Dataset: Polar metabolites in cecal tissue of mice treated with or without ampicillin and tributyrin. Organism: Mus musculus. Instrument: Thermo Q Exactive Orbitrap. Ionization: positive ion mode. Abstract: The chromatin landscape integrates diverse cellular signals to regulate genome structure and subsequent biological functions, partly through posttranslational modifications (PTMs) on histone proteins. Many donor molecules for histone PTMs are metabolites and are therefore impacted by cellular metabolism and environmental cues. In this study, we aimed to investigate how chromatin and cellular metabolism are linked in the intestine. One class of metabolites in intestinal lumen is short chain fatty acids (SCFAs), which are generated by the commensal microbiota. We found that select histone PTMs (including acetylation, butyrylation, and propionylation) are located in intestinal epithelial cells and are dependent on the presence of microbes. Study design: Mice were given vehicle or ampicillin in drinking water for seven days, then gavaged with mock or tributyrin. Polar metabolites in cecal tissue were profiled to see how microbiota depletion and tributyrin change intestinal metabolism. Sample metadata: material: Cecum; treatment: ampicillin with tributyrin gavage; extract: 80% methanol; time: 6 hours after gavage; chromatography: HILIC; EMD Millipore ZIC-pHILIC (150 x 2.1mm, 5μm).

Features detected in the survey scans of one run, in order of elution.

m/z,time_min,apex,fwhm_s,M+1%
698.512,2.46,2.7e5,9,-
858.596,2.46,2.4e5,13,-
692.523,2.46,2.2e5,9,-
801.619,2.46,1.8e5,7,-
330.264,2.49,3.9e5,13,19
200.165,2.49,3.5e5,14,14
97.065,2.49,3.0e5,20,-
278.160,2.49,2.6e5,11,-
290.160,2.49,2.3e5,11,14
183.102,2.49,2.1e5,13,10
155.107,2.49,2.0e5,29,-
101.060,2.49,1.9e5,20,-
141.091,2.49,1.7e5,25,-
169.086,2.49,1.6e5,16,-
254.160,2.49,1.5e5,14,-
99.044,2.49,1.5e5,20,-
336.202,2.49,1.4e5,13,-
154.134,2.49,1.3e5,11,-
180.102,2.49,1.3e5,11,-
246.152,2.49,1.2e5,11,23
171.149,2.49,1.2e5,25,-
268.176,2.49,1.2e5,14,-
206.081,2.49,1.2e5,11,-
292.175,2.49,1.1e5,14,-
324.202,2.49,1.0e5,13,-
227.128,2.49,1.0e5,18,-
111.080,2.49,1.0e5,27,-
187.144,2.49,9.9e4,25,-
229.144,2.49,9.8e4,18,-
179.128,2.49,9.1e4,11,-
218.139,2.49,9.1e4,18,-
171.102,2.49,8.9e4,29,-
237.133,2.49,8.8e4,13,-
201.112,2.49,8.5e4,13,-
99.080,2.49,8.5e4,25,-
262.165,2.49,8.1e4,14,-
186.149,2.49,8.1e4,24,-
165.091,2.49,7.9e4,18,-
297.242,2.49,7.6e4,22,-
298.186,2.49,7.6e4,13,-
